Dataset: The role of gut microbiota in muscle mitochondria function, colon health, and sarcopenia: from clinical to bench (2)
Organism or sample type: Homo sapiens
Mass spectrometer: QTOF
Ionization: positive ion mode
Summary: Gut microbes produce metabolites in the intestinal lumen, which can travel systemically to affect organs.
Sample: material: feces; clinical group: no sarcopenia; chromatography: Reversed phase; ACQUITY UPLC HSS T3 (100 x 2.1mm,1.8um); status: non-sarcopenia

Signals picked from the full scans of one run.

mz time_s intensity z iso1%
260.092 114 3.2e2 - -
70.958 114 9.1e2 - -
222.076 114 5.9e2 - -
98.961 114 5.1e2 - -
138.092 114 4.5e2 - -
110.060 114 3.5e2 - -
328.140 114 2.9e2 - -
232.096 114 2.6e2 - -
302.137 114 2.6e2 - -
220.096 115 7.4e2 - -
307.165 115 5.7e2 - -
243.170 115 5.3e2 - -
265.118 115 4.0e2 - -
350.170 115 3.8e2 - -
91.015 115 3.7e2 - -
277.126 115 1.0e3 - -
308.170 115 6.4e2 - -
359.090 115 4.2e2 - -
189.992 115 3.2e2 - -
255.145 116 7.6e2 - -
202.037 117 5.0e2 - -
189.972 117 4.3e2 - -
109.992 117 4.1e2 - -
356.032 117 4.0e2 - -
390.653 117 3.7e2 - -
272.126 117 2.9e2 - -
106.085 117 2.6e2 - -
284.109 117 1.0e3 - -
221.126 117 9.3e2 - -
160.595 117 8.1e2 - -
200.107 117 7.5e2 - -
450.151 117 6.4e2 - -
271.034 117 5.7e2 - -
374.132 117 4.8e2 - -
301.095 117 4.6e2 - -
351.083 117 4.2e2 - -
283.021 117 3.3e2 - -
316.059 117 3.3e2 - -
111.061 117 3.2e2 - -
319.136 117 2.8e2 - -
72.045 118 1.1e3 - -
289.040 118 1.1e3 - -
55.055 118 1.0e3 - -
295.011 118 1.0e3 1 30
213.123 118 9.1e2 - -
90.029 118 8.2e2 - -
348.053 118 7.6e2 - -
98.536 118 7.0e2 - -
389.008 118 6.6e2 - -
119.551 118 6.5e2 - -
252.055 118 6.0e2 - -
264.134 118 6.0e2 - -
287.045 118 6.0e2 - -
212.060 118 5.8e2 - -
253.063 118 5.7e2 - -
282.192 118 5.4e2 - -
431.018 118 5.1e2 - -
256.085 118 5.0e2 - -
455.100 118 4.7e2 - -
288.032 118 4.5e2 - -
56.050 118 4.4e2 - -
356.159 118 4.1e2 - -
174.000 118 4.0e2 - -
311.128 118 4.0e2 - -
212.021 118 3.9e2 - -
237.091 118 3.7e2 - -
291.038 118 3.7e2 - -
241.114 118 3.4e2 - -
153.995 118 3.2e2 - -
206.136 118 3.0e2 - -
239.070 118 2.9e2 - -
231.019 118 6.5e2 - -
373.029 118 4.7e2 - -
83.050 118 4.2e2 - -
403.972 118 3.6e2 - -
292.155 118 3.3e2 - -
258.065 118 3.2e2 - -
104.993 119 4.5e2 - -
112.991 119 3.8e2 - -
202.121 119 3.1e2 - -
94.041 119 2.8e2 - -
164.107 119 1.1e3 - -
226.107 119 7.4e2 - -
208.079 119 4.2e2 - -
202.087 119 2.8e2 - -
441.189 119 2.5e2 - -
304.164 120 1.0e3 - -
223.144 120 5.8e2 - -
208.134 120 2.7e2 - -
279.134 120 1.0e3 - -
278.138 120 6.8e2 - -
290.139 120 5.7e2 - -
232.132 120 5.4e2 - -
122.096 120 4.6e2 - -
164.053 120 4.6e2 - -
297.144 120 4.4e2 - -
325.174 120 3.9e2 - -
448.204 120 3.7e2 - -
445.130 120 3.5e2 - -
228.101 120 3.4e2 - -
